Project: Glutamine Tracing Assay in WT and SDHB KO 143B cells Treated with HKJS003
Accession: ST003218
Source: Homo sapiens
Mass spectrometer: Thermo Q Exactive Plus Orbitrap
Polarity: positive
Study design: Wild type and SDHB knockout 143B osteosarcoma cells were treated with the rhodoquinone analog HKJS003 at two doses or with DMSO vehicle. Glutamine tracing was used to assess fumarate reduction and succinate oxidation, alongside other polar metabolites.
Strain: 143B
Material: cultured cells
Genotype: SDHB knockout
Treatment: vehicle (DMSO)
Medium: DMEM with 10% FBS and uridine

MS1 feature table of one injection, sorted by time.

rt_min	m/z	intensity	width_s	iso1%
7.16	371.113	8.5e4	10	-
7.16	405.200	5.9e4	25	-
7.16	141.051	5.6e4	30	-
7.16	277.117	5.0e4	25	-
7.16	139.988	4.4e4	22	-
7.19	416.374	1.0e5	40	-
7.19	181.009	8.9e4	14	-
7.19	165.051	7.7e4	12	-
7.19	291.146	6.5e4	14	-
7.19	135.081	3.5e4	14	-
7.19	123.117	2.7e4	20	-
7.21	163.110	1.2e5	12	-
7.21	124.041	8.1e4	27	-
7.21	103.039	5.2e4	9	-
7.21	146.113	4.1e4	10	-
7.21	74.079	3.9e4	10	-
7.21	100.040	2.6e4	7	-
7.23	134.081	1.1e5	22	-
7.23	121.975	5.9e4	35	-
7.23	177.051	5.2e4	10	-
7.23	176.102	5.1e4	7	-
7.23	167.093	4.8e4	20	-
7.23	101.116	4.7e4	55	-
7.23	137.071	4.3e4	48	-
7.23	128.082	4.1e4	39	-
7.23	137.065	4.1e4	26	-
7.23	115.095	3.2e4	36	-
7.23	196.133	2.6e4	16	-
7.26	178.109	2.0e5	14	-
7.26	129.066	1.0e5	13	-
7.26	292.036	8.9e4	14	-
7.26	256.119	7.3e4	14	-
7.26	125.082	6.9e4	58	-
7.26	243.109	6.3e4	13	-
7.26	280.043	6.0e4	9	-
7.26	810.133	5.9e4	12	-
7.26	130.154	5.2e4	48	-
7.26	300.192	4.9e4	9	-
7.26	264.085	4.9e4	9	-
7.26	158.137	4.0e4	10	-
